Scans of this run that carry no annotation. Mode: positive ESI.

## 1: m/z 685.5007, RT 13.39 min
609.478,100.0 355.117,75.4 497.348,73.3 195.120,66.5 475.261,58.7 218.144,57.6 254.137,57.1 359.068,57.1 683.385,57.1 596.387,56.6

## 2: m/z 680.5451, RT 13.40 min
551.406,100.0 607.473,82.5 495.328,55.4 663.540,47.3 552.409,46.1 608.477,34.7 496.336,18.9 439.271,16.9 664.544,16.5 609.491,15.7

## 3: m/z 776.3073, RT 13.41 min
355.118,100.0 359.075,39.5 356.121,36.3 299.102,33.9 223.093,24.9 371.151,22.8 429.144,19.5 285.049,16.6 357.116,13.6 360.078,12.2

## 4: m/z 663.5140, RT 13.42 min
495.335,100.0 551.406,33.1 439.265,31.1 496.337,29.3 607.472,22.6 552.402,15.4 608.461,7.7 440.265,6.7 661.540,6.3 337.210,6.1

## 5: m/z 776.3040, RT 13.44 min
355.118,100.0 299.102,51.2 359.078,45.0 356.119,39.2 371.151,33.5 223.094,32.7 285.048,26.0 429.147,20.9 167.077,17.8 357.116,17.3

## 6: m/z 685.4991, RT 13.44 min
496.336,100.0 609.478,98.6 553.416,81.4 665.543,46.2 393.298,30.9 683.371,29.8 441.274,29.5 547.396,28.3 362.075,26.9 447.122,25.7

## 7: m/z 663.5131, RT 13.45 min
495.335,100.0 551.400,56.0 496.333,30.2 607.467,25.4 439.264,23.0 552.408,19.5 608.477,13.8 383.195,11.5 592.501,8.6 233.213,8.6

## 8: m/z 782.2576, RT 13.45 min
357.118,100.0 355.120,74.3 361.075,58.9 358.117,55.9 356.123,47.7 301.104,46.3 780.257,46.1 360.077,42.8 299.106,42.2 373.147,38.0

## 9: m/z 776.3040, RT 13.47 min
355.118,100.0 299.102,75.2 359.078,54.5 223.093,35.2 356.119,29.3 285.048,27.8 371.153,26.1 429.146,24.0 357.115,19.5 225.072,14.0

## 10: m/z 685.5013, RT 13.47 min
553.406,100.0 497.336,76.2 609.473,61.9 496.355,57.4 495.325,45.5 665.561,41.2 440.261,38.8 439.263,35.7 608.477,31.0 465.153,30.7

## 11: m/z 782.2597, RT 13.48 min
356.120,100.0 779.254,92.2 780.261,87.5 361.071,83.4 355.119,82.9 373.148,70.5 357.109,68.7 358.115,62.4 359.075,62.0 301.098,54.4

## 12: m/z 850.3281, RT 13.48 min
355.118,100.0 359.080,51.4 299.103,49.2 371.154,36.4 356.121,33.2 223.100,28.2 429.147,26.4 285.052,17.4 430.145,17.0 357.122,15.6

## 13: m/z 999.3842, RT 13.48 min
355.119,100.0 371.151,50.9 356.122,35.6 429.139,33.0 299.105,32.8 445.184,28.3 359.080,27.0 357.121,24.0 223.095,19.9 373.142,18.5

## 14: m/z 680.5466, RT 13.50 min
495.331,100.0 607.473,80.4 551.401,76.8 663.540,38.2 552.407,37.3 496.342,28.3 608.480,25.1 439.260,25.0 664.544,17.9 497.337,10.9

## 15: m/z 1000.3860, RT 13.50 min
355.118,100.0 429.148,52.6 299.102,43.9 356.121,43.5 359.076,33.0 371.150,29.8 357.117,23.1 372.155,18.9 285.046,18.3 373.145,17.7

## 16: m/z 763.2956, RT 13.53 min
299.102,100.0 300.102,59.2 167.079,52.6 301.100,52.4 239.127,43.3 359.080,42.1 361.077,36.8 360.078,36.0 355.118,34.0 225.073,33.4

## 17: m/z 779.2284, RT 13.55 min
355.115,100.0 299.102,36.0 357.119,33.0 285.046,25.5 303.057,24.3 356.118,22.2 223.092,21.7 429.148,21.3 286.049,19.1 359.076,19.0

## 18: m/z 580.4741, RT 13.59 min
380.287,100.0 233.054,66.3 311.349,65.8 578.745,65.8 172.053,57.9 359.177,48.9 250.022,46.8 298.069,46.3 437.357,46.3 483.410,46.3

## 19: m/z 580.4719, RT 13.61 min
380.294,100.0 282.314,32.9 333.240,26.9 381.285,24.7 209.147,24.3 298.160,23.6 347.190,23.6 551.260,23.6 577.399,22.9 219.132,21.6

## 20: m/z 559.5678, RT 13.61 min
322.289,100.0 340.302,87.8 344.299,57.4 323.281,39.6 298.161,38.6 517.350,38.0 149.151,32.7 370.124,32.7 375.146,32.7 112.062,32.3

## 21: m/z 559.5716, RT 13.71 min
301.092,100.0 300.108,95.2 137.085,94.4 423.191,92.0 286.060,90.4 306.123,88.7 421.211,86.4 309.155,85.6 313.216,84.8 557.505,82.4

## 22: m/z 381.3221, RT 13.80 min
291.208,100.0 336.272,79.7 234.146,59.9 236.157,34.9 263.174,27.5 126.108,18.5 379.311,18.4 293.215,17.1 225.187,16.9 180.124,16.7

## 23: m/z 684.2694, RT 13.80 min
359.076,100.0 429.146,53.3 430.142,28.6 167.076,28.5 239.128,28.3 225.076,28.2 223.087,28.0 681.360,26.6 221.113,24.5 355.123,22.4

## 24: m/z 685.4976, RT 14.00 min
359.080,100.0 423.186,55.2 355.119,48.5 239.122,47.8 429.149,46.5 248.022,45.8 218.950,45.5 361.059,43.8 175.061,42.8 152.054,41.1

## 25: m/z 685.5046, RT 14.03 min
216.951,100.0 226.983,66.5 218.948,61.5 175.056,48.9 133.008,45.9 359.078,44.2 239.123,42.0 251.072,34.2 206.917,33.5 430.143,28.0

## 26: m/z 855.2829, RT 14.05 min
355.112,100.0 359.072,80.0 226.979,73.7 248.020,64.7 299.102,58.9 356.113,57.5 851.640,56.1 341.056,44.5 357.115,44.5 373.146,42.8

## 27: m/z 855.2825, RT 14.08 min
226.978,100.0 355.116,44.4 356.114,42.5 299.098,36.4 158.982,34.3 362.070,33.2 360.072,32.3 358.112,31.0 357.107,27.6 373.147,26.5

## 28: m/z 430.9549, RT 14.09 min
158.984,100.0 226.983,49.9 429.337,10.2 388.251,8.3 248.024,8.0 159.024,7.4 182.150,7.1 164.093,7.0 222.044,6.8 383.284,6.7

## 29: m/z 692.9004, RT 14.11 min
226.981,100.0 216.950,42.5 218.947,20.9 352.941,10.7 158.983,10.6 691.062,8.7 248.022,7.3 690.552,6.4 354.937,4.8 175.056,4.0

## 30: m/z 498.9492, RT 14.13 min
158.983,100.0 226.980,61.1 248.023,16.3 227.984,8.6 249.025,4.4 497.423,4.3

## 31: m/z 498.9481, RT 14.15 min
158.984,100.0 226.980,97.0 248.028,13.7 451.318,8.7

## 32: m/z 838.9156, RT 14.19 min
226.980,100.0 362.972,36.3 430.970,34.5 294.975,10.3 158.983,8.2 498.963,6.4 566.957,4.3

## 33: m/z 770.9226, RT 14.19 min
226.980,100.0 362.970,26.4 430.968,22.2 158.983,20.0 294.975,6.0

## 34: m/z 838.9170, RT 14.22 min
226.980,100.0 362.973,35.9 430.969,32.6 158.983,12.0 498.962,9.4 294.974,8.0 566.958,5.8

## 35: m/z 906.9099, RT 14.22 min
226.980,100.0 430.966,55.2 362.972,50.1 498.961,17.0 158.984,12.7 294.977,12.1 566.958,8.8 634.958,7.0 227.983,5.1 431.967,4.8

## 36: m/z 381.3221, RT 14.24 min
336.269,100.0 291.207,77.5 234.142,40.0 225.186,20.6 337.274,18.7 292.208,14.7 180.122,14.1 279.208,13.3 126.107,13.1 236.156,8.3

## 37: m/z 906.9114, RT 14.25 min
226.979,100.0 362.971,53.3 430.971,43.6 158.982,12.4 498.965,10.6 294.976,8.5 566.963,7.4 363.969,6.5 603.604,5.8 790.588,4.7

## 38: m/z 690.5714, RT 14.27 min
549.555,100.0 550.558,43.1 226.978,11.9 551.564,11.4 216.950,10.1 280.299,9.6 237.250,8.4 95.101,7.6 239.266,6.1 313.313,5.5

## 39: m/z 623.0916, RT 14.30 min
623.100,100.0 540.067,95.7 558.077,33.5 478.044,27.6 476.045,26.7 414.021,14.8 394.012,14.2 351.999,13.7 456.037,13.6 541.065,9.4

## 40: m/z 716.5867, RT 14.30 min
575.567,100.0 576.570,53.0 577.582,26.6 237.245,10.4 265.284,8.0 339.328,6.9 135.129,6.8 578.588,6.1 164.024,4.6 137.149,4.5

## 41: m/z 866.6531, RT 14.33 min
563.555,100.0 564.559,49.5 565.560,11.0 239.260,9.2 304.110,7.4 220.055,6.9 783.612,5.5 782.602,4.6 151.161,4.3 191.200,4.0

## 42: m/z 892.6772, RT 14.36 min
589.570,100.0 590.576,51.7 220.055,15.4 265.282,13.4 304.113,11.4 268.083,10.0 326.089,8.0 591.592,5.8 188.107,5.7 809.621,5.5

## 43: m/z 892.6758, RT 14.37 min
589.571,100.0 590.579,26.5 591.592,11.7 188.110,9.3 220.059,8.2 808.621,7.2 286.091,6.4 809.638,6.4 760.352,5.5 109.112,5.3

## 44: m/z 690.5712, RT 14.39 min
549.540,100.0 550.543,68.4 136.132,11.6 239.260,11.4 149.145,11.0 109.113,7.5 135.136,7.4 151.157,7.0 297.147,6.7 282.296,6.6

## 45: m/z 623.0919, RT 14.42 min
623.091,100.0 540.057,80.4 478.033,28.4 558.069,26.6 394.007,22.3 476.037,15.8 456.032,13.0 331.984,12.6 416.010,11.3 414.014,11.0

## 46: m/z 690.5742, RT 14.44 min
549.539,100.0 550.542,39.3 237.243,17.8 551.552,15.3 313.298,10.4 239.258,9.6 121.114,9.4 280.291,7.8 111.150,7.5 314.302,7.3

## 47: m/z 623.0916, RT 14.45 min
623.091,100.0 540.057,82.3 478.036,34.8 558.070,26.0 476.038,15.4 394.009,14.1 414.015,12.5 456.025,10.8 331.984,8.9 541.057,8.8

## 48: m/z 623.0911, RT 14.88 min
623.091,100.0 540.057,93.1 478.032,33.1 558.069,32.6 476.039,23.5 394.006,18.5 456.031,18.3 416.011,15.4 331.986,13.3 414.017,13.2

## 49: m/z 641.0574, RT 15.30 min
361.202,100.0 368.230,80.2 519.730,73.9 510.540,72.9 217.101,71.0 602.070,71.0 322.169,66.2 553.065,61.8 594.397,61.8 201.143,57.0

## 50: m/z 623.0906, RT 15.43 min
623.090,100.0 540.057,85.8 478.034,33.3 558.069,30.1 476.040,22.2 394.007,19.1 456.030,18.3 331.984,14.6 416.011,14.2 414.017,12.9

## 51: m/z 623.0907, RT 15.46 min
623.091,100.0 540.057,90.7 478.034,35.9 558.070,26.9 394.006,22.2 476.039,22.1 456.032,17.3 416.012,16.0 331.986,14.4 541.057,13.3

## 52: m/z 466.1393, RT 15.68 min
254.112,100.0 208.101,68.1 178.086,40.7 190.090,32.1 236.100,25.2 255.117,19.1 179.088,9.6 412.237,9.1 129.112,9.0 209.099,9.0

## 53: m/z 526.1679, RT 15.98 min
152.071,100.0 314.138,42.2 194.085,33.4 296.128,18.3 176.075,17.6 278.113,15.3 153.071,12.9 315.143,9.6 195.083,8.7 230.091,8.2

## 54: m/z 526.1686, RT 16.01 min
152.071,100.0 314.139,53.7 194.085,30.3 278.116,17.9 296.126,17.5 315.140,9.5 176.073,9.4 153.073,8.3 316.144,7.4 297.148,6.3

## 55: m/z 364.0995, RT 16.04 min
152.070,100.0 135.042,20.4 136.077,10.3 153.078,9.1 97.038,8.4 95.073,6.7 302.690,6.6 132.086,5.7 350.120,5.5 128.058,4.7

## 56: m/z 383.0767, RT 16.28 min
152.071,100.0 306.019,66.8 174.054,32.3 288.005,27.3 235.025,15.8 381.163,13.1 307.022,10.8 366.040,10.4 289.011,10.3 119.017,9.8

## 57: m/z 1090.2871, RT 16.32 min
364.101,100.0 152.070,64.0 727.197,27.7 365.105,13.9 728.203,8.2 442.670,8.0 814.086,8.0 178.077,7.8 765.132,7.2 386.082,6.9

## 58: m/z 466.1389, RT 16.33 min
254.111,100.0 178.089,33.6 190.091,25.1 208.102,24.6 236.100,14.6 152.071,13.6 255.113,12.5 314.988,10.3 135.041,9.9 111.059,7.3

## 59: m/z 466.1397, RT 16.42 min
254.114,100.0 208.103,47.2 178.087,37.9 190.090,28.2 152.073,21.1 179.093,20.3 193.089,9.9 236.101,9.1 358.169,8.3 195.923,7.3

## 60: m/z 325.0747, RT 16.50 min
97.037,100.0 113.046,27.0 136.076,17.2 98.043,14.6 112.060,13.1 227.086,6.5 97.059,4.4

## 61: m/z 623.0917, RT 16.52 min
623.091,100.0 540.057,92.9 478.035,37.8 558.070,32.2 394.008,22.0 456.031,20.1 476.039,19.8 416.014,14.5 414.017,14.1 541.060,11.5

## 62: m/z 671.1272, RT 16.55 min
347.057,100.0 152.071,18.4 112.061,12.8 235.026,5.8 348.067,5.2 119.026,4.6

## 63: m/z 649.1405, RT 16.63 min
97.037,100.0 325.072,26.3 113.046,24.0 213.038,18.4 227.087,16.1 568.230,9.2 98.040,9.0 328.083,8.9 507.780,8.7 152.078,7.6

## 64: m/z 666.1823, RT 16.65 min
622.093,100.0 325.076,24.5 97.040,19.9 623.106,17.4 540.056,15.4 227.089,12.3 347.063,7.7 152.068,7.1 137.077,6.0 205.954,5.9

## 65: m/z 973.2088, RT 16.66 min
325.074,100.0 347.062,30.2 213.032,19.3 649.145,11.4 152.063,11.2 652.136,9.6 97.039,9.4 305.151,9.0 326.080,8.8 169.102,8.4

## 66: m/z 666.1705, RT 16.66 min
622.090,100.0 325.074,28.2 97.038,22.3 623.089,21.4 152.070,9.9 227.087,7.9 228.098,7.4 474.081,6.2 388.165,6.1 244.150,5.7

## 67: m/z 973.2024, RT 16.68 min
325.074,100.0 347.058,23.3 97.039,22.5 326.084,16.0 213.033,13.0 715.632,12.4 594.673,11.8 777.046,9.0 216.067,8.1 750.583,7.5

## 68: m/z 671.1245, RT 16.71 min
347.058,100.0 152.071,29.4 348.059,14.5 112.062,10.8 349.062,7.6 235.019,6.5 119.018,5.3 623.113,5.2 622.081,5.1 167.100,4.3

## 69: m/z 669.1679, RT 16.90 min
622.085,100.0 152.071,56.2 347.061,23.7 623.088,15.3 97.041,14.1 153.058,12.1 540.049,11.2 558.077,9.5 414.012,8.6 112.063,8.0

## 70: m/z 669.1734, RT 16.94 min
622.086,100.0 152.070,32.6 112.062,19.9 347.065,19.7 420.116,15.7 208.099,9.1 623.087,8.3 558.071,7.4 419.922,6.3 366.955,6.2

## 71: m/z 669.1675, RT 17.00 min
622.081,100.0 152.072,56.4 623.103,16.6 112.061,9.1 540.057,7.0 669.168,5.7 118.098,5.6 445.053,5.4 141.080,5.2 271.999,5.2

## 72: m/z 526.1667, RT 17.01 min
152.072,100.0 314.135,45.9 194.086,25.3 127.052,17.3 296.127,15.5 213.037,15.3 218.083,12.1 278.118,10.7 260.098,10.5 176.077,8.3

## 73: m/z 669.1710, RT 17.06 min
622.093,100.0 152.073,21.6 112.062,11.2 624.109,10.3 623.075,8.5 177.012,8.1 558.099,7.6 126.008,7.2 540.054,6.5 420.105,6.5

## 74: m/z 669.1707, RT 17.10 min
622.093,100.0 623.088,25.7 112.059,17.6 624.100,12.5 152.070,9.0 500.099,6.9 373.986,6.8 330.935,6.1 135.041,5.9 342.063,5.9

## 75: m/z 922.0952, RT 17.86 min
922.099,100.0 211.157,14.0 344.967,7.2 465.988,6.4 479.850,6.4 368.009,6.1 491.851,6.1 694.724,5.9 622.094,5.8 710.771,5.8

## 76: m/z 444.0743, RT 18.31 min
152.070,100.0 110.079,17.5 190.107,12.3 228.148,11.9 421.262,11.6 267.133,11.2 129.113,10.7 153.047,9.9 135.042,9.3 143.054,9.0

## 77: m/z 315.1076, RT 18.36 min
152.071,100.0 135.043,11.5 153.058,10.5 97.037,4.1

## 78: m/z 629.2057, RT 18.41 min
152.069,100.0 112.059,37.7 97.039,24.7 478.140,23.6 306.084,19.2 213.034,12.0 309.070,11.2 201.138,10.6 479.132,10.0 136.088,9.8

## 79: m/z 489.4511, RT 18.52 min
444.390,100.0 489.451,46.7 445.397,33.2 213.040,12.0 446.411,10.7 446.381,9.8 136.074,9.5 369.320,9.2 353.071,8.2 142.077,7.4

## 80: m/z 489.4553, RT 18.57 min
444.392,100.0 445.395,44.6 489.450,35.0 446.395,17.9 229.084,9.1 127.096,8.7 102.065,8.6 447.392,8.6 471.436,8.6 124.086,7.9

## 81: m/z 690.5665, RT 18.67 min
549.539,100.0 550.544,47.3 237.240,24.4 551.548,19.3 152.072,17.4 208.101,16.9 190.091,16.6 622.081,16.0 123.053,11.9 398.141,11.4

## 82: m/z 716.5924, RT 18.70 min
575.556,100.0 576.558,43.8 577.575,16.0 95.092,16.0 217.104,14.5 265.280,13.9 159.050,11.3 563.565,10.6 136.074,10.3 152.074,10.0

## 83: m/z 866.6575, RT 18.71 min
563.559,100.0 564.564,41.5 220.055,14.2 565.549,12.6 188.109,11.9 152.082,11.4 286.098,10.8 206.085,9.3 523.225,8.3 304.103,7.5

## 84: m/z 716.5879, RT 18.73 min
575.557,100.0 576.562,39.1 577.568,20.6 136.075,13.0 265.283,12.7 462.141,10.9 276.092,8.9 347.294,8.6 594.326,8.2 95.097,8.0

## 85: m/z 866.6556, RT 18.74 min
563.551,100.0 564.556,43.6 863.404,9.6 303.179,9.0 211.120,8.5 342.234,8.2 286.102,8.1 259.067,8.0 592.266,7.8 371.188,7.7

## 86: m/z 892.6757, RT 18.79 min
589.575,100.0 590.578,35.5 304.105,14.2 591.580,11.6 220.068,10.0 206.121,7.5 306.102,7.3 221.141,7.0 548.159,6.6 874.667,6.2

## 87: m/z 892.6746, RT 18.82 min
589.574,100.0 590.576,38.0 591.582,12.8 220.051,11.9 152.087,11.0 268.087,9.1 839.576,7.1 808.627,6.9 122.019,6.6 153.073,6.5

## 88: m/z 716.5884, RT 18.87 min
575.559,100.0 576.565,41.5 577.575,15.1 121.112,10.8 135.126,8.6 237.242,7.7 578.583,7.5 149.147,6.8 265.279,6.6 109.109,6.5

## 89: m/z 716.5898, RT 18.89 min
575.553,100.0 576.563,22.1 577.571,13.4 280.287,6.5 95.092,5.4 153.144,5.0 151.163,4.9 311.283,4.9 265.276,4.7 135.125,4.4

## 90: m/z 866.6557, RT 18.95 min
563.556,100.0 564.562,49.3 304.111,12.9 188.109,11.8 565.574,9.7 239.261,6.7 220.061,5.1 830.622,4.7 782.612,4.2 152.085,4.0

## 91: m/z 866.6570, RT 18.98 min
563.556,100.0 564.563,48.0 188.111,22.3 220.055,15.9 565.568,11.8 782.611,6.2 250.069,4.8 125.144,4.8 95.097,4.6 268.085,4.6

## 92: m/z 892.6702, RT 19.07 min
589.572,100.0 590.580,29.7 591.592,11.0 206.119,9.2 188.105,9.2 250.074,6.4 265.280,5.2 304.111,4.8 326.087,4.7 220.063,4.1

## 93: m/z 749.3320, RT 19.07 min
749.332,100.0 659.321,11.2 660.312,10.9 605.610,10.1 285.042,9.4 433.100,8.2 184.091,7.6 314.139,7.6 660.352,7.5 289.174,7.3

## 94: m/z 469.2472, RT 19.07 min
469.247,100.0 115.085,10.5 340.158,7.7 117.063,7.3 289.160,6.8 281.100,6.7 227.131,6.6 263.138,6.6 320.147,6.3 366.126,6.3

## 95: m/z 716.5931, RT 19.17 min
575.557,100.0 576.559,39.7 577.570,16.2 237.246,6.9 280.290,6.8 111.092,6.3 265.274,5.3 135.129,4.9 219.226,4.9 247.266,4.9

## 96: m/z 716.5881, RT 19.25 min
575.558,100.0 576.561,47.7 577.573,14.3 265.281,9.8 237.239,9.7 95.094,6.7 280.290,4.7 339.317,4.7

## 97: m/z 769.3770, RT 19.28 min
769.373,100.0 767.368,14.1 173.115,9.1 767.423,8.9 265.125,8.5 335.256,8.2 117.101,7.6 767.319,7.6 237.134,7.4 126.033,7.0

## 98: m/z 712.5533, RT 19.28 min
575.556,100.0 164.023,15.0 571.512,13.4 712.563,11.1 669.506,6.3 265.284,6.0 550.548,5.4 549.541,5.4 182.035,5.3 572.542,4.4

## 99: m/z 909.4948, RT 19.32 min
909.493,100.0 603.584,23.2 206.042,10.6 326.114,8.6 854.290,8.4 604.582,7.6 821.495,6.1 266.135,6.0 223.015,6.0 634.322,5.9

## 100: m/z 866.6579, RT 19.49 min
563.556,100.0 564.554,40.8 304.111,10.2 565.570,8.4 188.109,7.7 220.056,7.5 782.608,6.6 239.256,5.1 866.661,4.6

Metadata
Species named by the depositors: Colostethus panamansis
Acquired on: maXis
Study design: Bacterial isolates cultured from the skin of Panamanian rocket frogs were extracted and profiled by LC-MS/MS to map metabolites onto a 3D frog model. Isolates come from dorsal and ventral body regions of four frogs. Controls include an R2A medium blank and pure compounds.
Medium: R2A broth
Setting: dorsal skin
Extract: ethyl acetate
Dataset: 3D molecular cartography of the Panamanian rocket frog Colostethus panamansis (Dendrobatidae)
